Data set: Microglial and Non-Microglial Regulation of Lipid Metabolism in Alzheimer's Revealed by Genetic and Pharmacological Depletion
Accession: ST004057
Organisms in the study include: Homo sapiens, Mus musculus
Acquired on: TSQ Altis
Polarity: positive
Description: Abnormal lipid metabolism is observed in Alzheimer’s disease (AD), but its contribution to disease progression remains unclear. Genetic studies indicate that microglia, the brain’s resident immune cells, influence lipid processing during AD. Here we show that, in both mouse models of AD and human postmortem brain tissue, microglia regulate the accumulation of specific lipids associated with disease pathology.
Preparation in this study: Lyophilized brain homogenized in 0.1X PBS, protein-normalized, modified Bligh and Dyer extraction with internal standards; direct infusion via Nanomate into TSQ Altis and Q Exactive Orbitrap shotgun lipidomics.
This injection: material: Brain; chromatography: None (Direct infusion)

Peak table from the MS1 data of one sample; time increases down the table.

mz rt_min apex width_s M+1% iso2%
916.0 0.55 7.6e5 33 - -
501.3 0.56 2.4e7 32 30 -
523.3 0.56 6.4e6 31 - -
511.3 0.56 4.3e6 31 - -
507.3 0.56 3.3e6 31 - -
506.2 0.56 3.3e6 32 - -
512.3 0.56 3.0e6 31 - -
508.2 0.56 2.1e6 32 - -
877.5 0.56 2.0e6 32 - -
929.6 0.56 6.3e5 2 - -
925.7 0.56 5.5e5 3 - -
919.3 0.56 4.7e5 4 - -
569.4 0.57 2.8e7 32 34 -
525.3 0.57 2.6e7 32 34 10
573.3 0.57 8.9e6 33 39 -
545.3 0.57 8.3e6 33 37 -
589.3 0.57 7.8e6 33 35 -
583.2 0.57 6.3e6 32 44 -
607.4 0.57 6.0e6 31 - -
633.3 0.57 5.9e6 33 - -
541.3 0.57 5.8e6 32 37 -
563.3 0.57 5.6e6 32 44 -
519.3 0.57 5.5e6 31 39 -
539.3 0.57 5.3e6 32 46 -
567.3 0.57 5.2e6 33 - -
517.2 0.57 4.9e6 33 41 -
655.3 0.57 4.8e6 32 - -
524.3 0.57 4.2e6 32 - -
651.4 0.57 4.2e6 32 - -
568.4 0.57 4.1e6 32 - -
669.3 0.57 4.1e6 31 - -
593.3 0.57 4.0e6 31 - -
561.3 0.57 4.0e6 33 - -
586.4 0.57 3.5e6 32 60 -
615.4 0.57 3.2e6 32 - -
659.4 0.57 3.1e6 32 - -
749.5 0.57 3.1e6 33 - -
553.3 0.57 2.4e6 32 - -
597.2 0.57 2.2e6 32 - -
711.5 0.57 1.9e6 2 - -
500.3 0.57 1.6e6 33 - -
579.3 0.57 1.4e6 31 - -
609.5 0.57 1.4e6 31 - -
580.3 0.57 1.3e6 32 - -
667.4 0.57 1.1e6 32 - -
666.2 0.57 1.0e6 2 - -
650.4 0.57 8.7e5 3 - -
620.3 0.57 8.4e5 2 - -
720.4 0.57 7.7e5 3 - -
636.4 0.57 6.2e5 3 - -
943.4 0.57 5.4e5 3 - -
958.1 0.57 4.6e5 4 - -
961.4 0.57 4.5e5 36 84 -
529.3 0.58 8.8e6 33 38 -
956.5 0.58 4.7e5 4 - -
955.4 0.58 3.9e5 6 - -
597.6 0.59 1.0e6 3 - -
513.6 0.59 4.7e5 8 - -
602.5 0.59 5.2e5 7 - -
772.3 0.60 4.9e5 9 - -
552.6 0.61 4.2e5 3 - -
641.0 0.63 4.6e5 2 - -
596.6 0.64 4.4e5 8 - -
651.0 0.64 4.0e5 3 - -
866.0 0.64 3.9e5 6 - -
721.6 0.65 4.8e5 4 - -
774.7 0.65 4.3e5 5 - -
574.9 0.66 6.0e5 5 - -
600.1 0.66 4.0e5 5 - -
820.8 0.67 5.4e5 5 - -
553.7 0.68 5.9e5 3 - -
556.8 0.68 4.7e5 6 - -
734.5 0.69 2.5e6 8 - -
601.6 0.69 5.0e5 6 - -
871.3 0.70 5.0e5 16 - -
686.2 0.70 4.0e5 4 - -
868.9 0.71 4.1e5 3 - -
669.4 0.72 8.5e5 21 - -
626.9 0.72 4.5e5 2 - -
685.3 0.72 4.5e5 5 - -
629.8 0.72 4.4e5 5 - -
599.2 0.73 5.4e5 6 - -
507.0 0.74 6.1e5 11 - -
591.9 0.74 4.2e5 10 - -
854.6 0.74 6.7e5 4 - -
861.0 0.74 4.2e5 7 - -
729.9 0.74 3.9e5 3 - -
553.9 0.75 4.8e5 3 - -
571.9 0.75 4.0e5 5 - -
601.2 0.76 5.9e5 5 - -
696.3 0.76 5.7e5 4 - -
688.7 0.76 4.7e5 4 - -
753.9 0.76 4.7e5 4 - -
596.3 0.76 4.5e5 4 - -
576.1 0.76 4.2e5 5 - -
611.6 0.76 4.0e5 6 - -
597.9 0.76 3.8e5 4 - -
592.7 0.77 5.8e5 9 - -
969.4 0.77 4.7e5 17 - -
711.7 0.77 4.6e5 7 - -
891.3 0.77 4.0e5 14 - -
879.7 0.77 3.9e5 7 - -
511.4 0.78 5.0e5 7 - -
958.1 0.78 3.9e5 12 - -
940.5 0.79 1.0e6 2 - -
750.5 0.79 8.8e5 260 - -
944.5 0.79 7.8e5 3 - -
749.5 0.79 7.3e5 257 - -
942.3 0.79 6.3e5 8 - -
950.4 0.79 6.3e5 8 - -
515.0 0.79 6.0e5 3 - -
946.4 0.79 5.6e5 8 88 -
668.6 0.79 5.0e5 4 - -
981.5 0.79 4.8e5 8 - -
627.8 0.79 4.6e5 9 - -
983.6 0.79 4.5e5 285 - -
989.9 0.79 4.2e5 8 - -
564.8 0.79 4.2e5 14 - -
891.7 0.79 4.1e5 11 - -
886.7 0.79 4.1e5 6 - -
718.9 0.79 4.0e5 6 - -
914.7 0.79 3.9e5 7 - -
518.3 0.79 6.8e5 22 - -
721.0 0.79 5.8e5 3 - -
582.7 0.79 5.7e5 13 - -
659.5 0.79 5.6e5 13 - -
656.4 0.79 4.9e5 289 - -
532.9 0.79 4.8e5 8 - -
534.8 0.79 4.8e5 14 - -
908.1 0.79 4.8e5 3 - -
596.6 0.79 4.3e5 4 - -
888.2 0.79 4.2e5 4 - -
960.2 0.79 4.1e5 12 - -
771.8 0.79 4.0e5 5 - -
548.8 0.80 5.9e5 5 - -
664.4 0.80 4.7e5 18 - -
881.4 0.80 4.6e5 264 - -
802.0 0.80 4.5e5 6 - -
880.3 0.80 3.9e5 5 - -
604.7 0.81 3.8e5 4 - -
532.4 0.82 5.9e5 22 - -
598.9 0.83 5.3e5 13 - -
980.6 0.83 4.5e5 14 - -
870.2 0.83 4.0e5 5 - -
702.9 0.83 4.0e5 8 - -
669.8 0.83 4.0e5 3 - -
603.2 0.84 5.1e5 5 - -
592.3 0.84 4.6e5 15 - -
549.2 0.84 1.8e6 3 - -
555.1 0.84 5.6e5 6 - -
528.2 0.84 4.3e5 19 - -
683.0 0.84 4.3e5 4 - -
918.0 0.84 4.1e5 9 - -
977.9 0.84 3.8e5 8 - -
598.4 0.85 4.5e5 11 - -
823.2 0.85 4.0e5 3 - -
920.5 0.86 4.4e5 261 - -
584.5 0.86 4.3e5 12 - -
653.0 0.86 3.9e5 4 - -
758.8 0.86 3.9e5 4 - -
576.8 0.87 5.1e5 11 - -
684.4 0.87 4.4e5 281 - -
575.7 0.87 4.4e5 8 - -
552.3 0.87 4.1e5 16 - -
577.5 0.87 4.1e5 6 - -
915.0 0.87 3.9e5 4 84 -
926.4 0.87 3.9e5 269 - -
754.0 0.88 7.5e5 4 - -
570.8 0.88 6.3e5 6 - -
543.3 0.88 5.9e5 10 - -
923.4 0.88 4.4e5 284 - -
862.1 0.88 3.9e5 5 84 -
593.7 0.89 4.9e5 6 - -
939.2 0.89 4.0e5 4 - -
580.3 0.89 3.9e5 18 - -
627.3 0.90 6.3e5 254 - -
668.5 0.90 5.1e5 252 - -
608.4 0.90 4.7e5 7 - -
600.6 0.90 4.0e5 7 - -
551.7 0.90 4.0e5 3 - -
558.4 0.90 6.1e5 11 - -
576.5 0.90 6.0e5 10 - -
672.3 0.90 4.1e5 4 - -
912.8 0.90 3.9e5 10 - -
510.4 0.91 6.7e5 4 - -
540.0 0.91 3.9e5 5 - -
651.8 0.91 3.8e5 3 - -
584.9 0.92 6.2e5 3 - -
531.4 0.92 5.6e5 17 - -
563.5 0.92 5.5e5 6 - -
655.5 0.92 5.4e5 10 - -
597.6 0.92 5.1e5 8 - -
647.4 0.92 4.9e5 14 - -
877.5 0.92 4.9e5 310 - -
642.5 0.92 4.9e5 17 - -
880.9 0.92 4.7e5 5 - -
871.7 0.92 4.3e5 268 - -
596.8 0.92 4.3e5 3 - -
903.2 0.92 4.0e5 14 - -
984.3 0.92 3.8e5 298 99 -
674.4 0.93 2.5e6 248 - -
523.3 0.93 6.1e5 9 - -
629.1 0.93 5.8e5 5 - -
595.9 0.93 4.5e5 10 - -
907.4 0.93 4.3e5 271 - -
927.4 0.93 4.2e5 268 - -
953.2 0.93 4.2e5 8 - -
565.2 0.94 6.5e5 9 - -
671.4 0.94 6.1e5 281 - -
583.5 0.94 5.2e5 7 - -
599.6 0.94 4.9e5 3 - -
555.7 0.94 4.4e5 9 - -
618.8 0.94 4.4e5 5 - -
886.3 0.94 4.2e5 252 - -
828.0 0.94 3.8e5 6 - -
567.8 0.95 5.5e5 4 - -
574.9 0.95 4.7e5 4 - -
942.3 0.95 4.3e5 266 - -
714.3 0.95 4.1e5 4 - -
718.6 0.95 4.1e5 3 - -
914.6 0.95 4.0e5 256 - -
974.0 0.95 3.8e5 290 - -
513.0 0.95 5.7e5 9 - -
847.1 0.95 5.5e5 6 - -
597.2 0.95 5.1e5 4 - -
544.4 0.95 4.2e5 6 - -
979.2 0.95 3.9e5 270 86 -
611.6 0.96 6.5e5 252 - -
909.3 0.96 6.3e5 261 91 -
912.4 0.96 5.8e5 268 - -
976.2 0.96 5.8e5 250 85 -
940.5 0.96 5.5e5 245 - -
627.6 0.96 5.5e5 5 - -
917.5 0.96 5.4e5 267 - -
892.2 0.96 5.4e5 249 - -
691.3 0.96 5.3e5 257 - -
928.4 0.96 5.1e5 260 - -
966.4 0.96 5.0e5 350 - -
929.7 0.96 4.6e5 253 - -
577.6 0.96 4.6e5 4 - -
955.4 0.96 4.6e5 271 - -
939.5 0.96 4.5e5 269 - -
948.3 0.96 4.5e5 15 92 -
604.9 0.96 4.5e5 246 - -
903.6 0.96 4.5e5 15 - -
596.4 0.96 4.3e5 7 - -
938.4 0.96 4.3e5 290 - -
685.9 0.96 4.3e5 6 - -
958.4 0.96 4.2e5 292 - -
649.0 0.96 4.0e5 246 - -
557.7 0.96 4.0e5 10 - -
963.5 0.96 4.0e5 22 - -
843.6 0.97 5.1e5 3 - -
870.3 0.97 4.8e5 4 - -
730.1 0.97 4.0e5 248 - -
716.4 0.97 4.0e5 290 - -
757.5 0.98 6.1e5 261 - -
826.1 0.98 6.0e5 248 - -
716.7 0.98 4.6e5 247 - -
584.2 0.98 4.6e5 17 - -
672.7 0.98 4.4e5 258 - -
972.5 0.98 4.3e5 276 - -
636.9 0.98 4.2e5 8 - -
848.6 0.99 7.2e5 244 - -
617.6 0.99 6.9e5 243 - -
629.5 0.99 6.0e5 255 - -
752.8 0.99 4.7e5 243 - -
555.3 0.99 4.5e5 4 - -
524.2 0.99 3.8e5 8 - -
743.7 1.00 5.1e5 245 - -
662.9 1.00 5.0e5 264 - -
773.1 1.00 4.6e5 244 - -
801.7 1.00 4.4e5 243 - -
726.8 1.00 4.2e5 245 - -
604.0 1.00 3.9e5 255 - -
654.6 1.00 4.6e5 262 - -
975.2 1.00 4.1e5 280 - -
747.1 1.00 4.1e5 244 - -
933.4 1.00 4.0e5 297 - -
890.9 1.00 3.8e5 245 - -
723.9 5.02 4.6e5 247 - -
876.5 5.03 5.8e5 313 80 -
729.2 5.04 5.5e5 21 - -
916.6 5.04 4.9e5 259 - -
830.8 5.04 4.5e5 247 - -
859.6 5.04 4.2e5 245 - -
955.1 5.04 4.0e5 244 - -
986.3 5.04 3.9e5 247 - -
601.4 5.06 5.8e5 266 - -
957.4 5.06 4.6e5 286 - -
959.4 5.06 4.3e5 260 - -
608.8 5.06 4.1e5 253 - -
851.7 5.06 4.1e5 13 - -
922.5 5.07 6.6e5 274 - -
710.9 5.07 4.2e5 271 - -
858.7 5.07 4.0e5 5 - -
922.0 5.07 3.9e5 257 - -
943.6 5.08 6.5e5 10 - -
854.7 5.08 6.0e5 8 - -
760.7 5.08 5.3e5 5 - -
942.6 5.08 5.0e5 10 - -
948.6 5.08 4.5e5 255 - -
896.7 5.08 4.5e5 16 - -
945.0 5.08 4.2e5 257 - -
828.0 5.08 4.0e5 6 - -
744.8 5.08 3.9e5 6 - -
727.9 5.08 3.8e5 6 - -
824.1 5.10 4.8e5 251 - -
609.4 5.10 4.7e5 253 - -
634.9 5.10 4.6e5 250 - -
747.7 5.10 4.2e5 255 - -
902.7 5.10 4.2e5 253 - -
703.3 5.10 4.0e5 14 - -
670.4 5.11 7.2e5 16 - -
879.8 5.11 3.8e5 5 83 -
637.0 5.12 6.7e5 4 - -
624.3 5.12 6.4e5 267 - -
625.1 5.12 4.7e5 259 - -
623.2 5.12 4.5e5 270 - -
626.1 5.12 4.3e5 271 - -
895.7 5.12 4.2e5 8 - -
671.8 5.12 4.1e5 8 - -
635.3 5.14 5.2e5 253 - -
970.5 5.14 3.9e5 254 - -
610.6 5.14 3.8e5 7 - -
758.7 5.15 6.3e5 7 - -
653.5 5.15 5.4e5 17 - -
668.3 5.15 4.1e5 13 - -
614.8 5.15 3.9e5 250 - -
908.0 5.16 4.5e5 4 - -
664.0 5.16 4.4e5 15 - -
936.7 5.16 4.4e5 14 - -
895.4 5.18 4.4e5 327 - -
607.0 5.19 5.2e5 262 - -
627.2 5.19 4.9e5 15 - -
605.0 5.19 4.6e5 7 - -
677.1 5.19 4.4e5 18 - -
982.4 5.19 4.1e5 266 - -
748.0 5.19 3.9e5 22 - -
830.7 5.20 5.6e5 5 - -
630.9 5.20 5.0e5 10 - -
753.3 5.20 5.0e5 11 - -
996.6 5.20 4.8e5 14 - -
886.6 5.20 4.6e5 54 - -
711.4 5.20 4.5e5 15 - -
730.6 5.20 4.4e5 20 - -
838.3 5.22 6.3e5 8 - -
636.7 5.22 4.5e5 11 - -
878.8 5.23 5.1e5 7 - -
965.4 5.23 4.2e5 5 - -
604.7 5.24 4.2e5 6 - -
709.4 5.26 5.3e5 283 - -
916.3 5.26 4.1e5 14 - -
914.4 5.26 4.1e5 30 - -
875.5 5.27 4.6e5 85 - -
958.0 5.27 4.1e5 20 87 -
785.4 5.28 6.5e5 5 - -
899.8 5.28 4.3e5 22 - -
703.5 5.28 4.2e5 20 - -
663.5 5.28 4.1e5 258 - -
905.2 5.28 4.0e5 8 - -
889.1 5.28 3.8e5 15 - -
673.0 5.30 5.9e5 10 - -
635.7 5.30 4.6e5 10 - -
697.9 5.30 4.3e5 7 - -
871.4 5.30 4.1e5 287 - -
867.2 5.30 3.9e5 22 - -
752.6 5.31 6.7e5 13 - -
948.2 5.31 5.1e5 20 - -
654.3 5.31 5.0e5 267 - -
656.8 5.31 4.0e5 12 - -
747.3 5.32 6.0e5 34 - -
759.8 5.32 4.7e5 6 - -
679.6 5.32 4.7e5 9 - -
691.5 5.32 4.6e5 31 - -
931.4 5.32 4.6e5 90 - -
891.4 5.32 4.6e5 269 - -
601.1 5.32 4.6e5 19 - -
643.8 5.32 4.0e5 12 - -
613.7 5.32 4.0e5 16 - -
652.7 5.32 3.9e5 5 - -
635.0 5.34 5.2e5 17 - -
750.7 5.34 5.0e5 6 - -
620.7 5.34 4.0e5 14 - -
893.3 5.34 3.8e5 5 - -
864.5 5.35 4.8e5 23 - -
664.4 5.35 4.8e5 278 - -
903.1 5.35 4.4e5 19 - -
678.1 5.35 4.2e5 24 - -
915.3 5.35 4.1e5 16 - -
942.8 5.35 3.8e5 9 - -
609.5 5.36 4.8e5 21 - -
619.7 5.36 4.3e5 9 - -
763.2 5.36 4.0e5 14 - -
678.5 5.36 3.9e5 17 - -
855.9 5.38 4.9e5 16 84 -
904.5 5.38 4.9e5 35 - -
963.8 5.38 4.0e5 26 - -
655.5 5.39 4.6e5 30 - -
750.9 5.39 4.1e5 10 - -
